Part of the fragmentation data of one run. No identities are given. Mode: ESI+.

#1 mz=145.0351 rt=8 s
126.9552 3
122.0191 100
121.9662 13
103.9551 2
102.9698 2
97.0076 8
84.9597 28

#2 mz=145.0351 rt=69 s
122.0191 100
121.9660 9
102.9699 3
97.0076 9
84.9597 16

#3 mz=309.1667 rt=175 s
309.1645 100
295.8607 4
206.8167 4
139.9680 5
79.8985 4

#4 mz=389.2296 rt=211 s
389.2333 100
154.9558 6
154.0415 7
66.0115 6

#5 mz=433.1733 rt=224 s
433.1717 100
112.8824 4

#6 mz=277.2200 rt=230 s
247.0361 57
164.9164 54
162.9081 58
147.0554 92
136.1649 53
135.1169 61
121.1011 85
83.0858 81
81.0701 76
79.0546 100
51.0590 45

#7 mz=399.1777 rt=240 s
399.1763 100
381.3069 7
317.9438 8
143.0856 7
109.1015 6
64.9778 9
57.9967 6

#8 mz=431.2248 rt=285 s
431.2242 100
413.3049 3
382.1713 2
347.1559 2
278.9116 2
255.2101 2
173.1327 2
161.1322 3
159.1173 3
145.1012 2
121.1010 2
109.1006 2
95.0853 3
81.0701 2
56.9629 1

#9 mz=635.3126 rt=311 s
585.0354 8
543.6908 8
526.9025 9
510.2253 9
367.1526 10
349.1430 100
343.1458 8
331.1335 11
224.0596 13
190.0310 7

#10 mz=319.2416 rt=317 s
319.2442 100
277.1935 7
263.1795 12
249.1619 6
247.9162 6
225.1632 6
223.1484 13
211.1480 6
209.1328 10
159.1169 9
153.8593 7
135.1170 6
81.0700 6
73.9654 6
58.9861 5
52.9760 5
50.0680 5

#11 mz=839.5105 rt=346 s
447.2166 4
430.2133 4
429.2088 78
427.1930 10
412.2005 12
411.1978 100
410.1954 3
409.1821 13
313.2605 3
292.7332 2
126.1577 2

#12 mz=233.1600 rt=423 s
204.8367 27
187.1497 56
174.1279 97
162.1293 34
148.1124 100

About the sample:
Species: Rattus norvegicus
MS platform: Q Exactive
Preparation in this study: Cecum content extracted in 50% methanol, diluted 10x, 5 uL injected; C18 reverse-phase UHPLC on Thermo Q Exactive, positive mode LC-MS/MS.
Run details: material: cecum; method: C18 reverse phase, positive mode, Q Exactive; setting: site MI; extract: 50% MeOH
Project: CMI - SEED - Cecum Metabolomics
Accession: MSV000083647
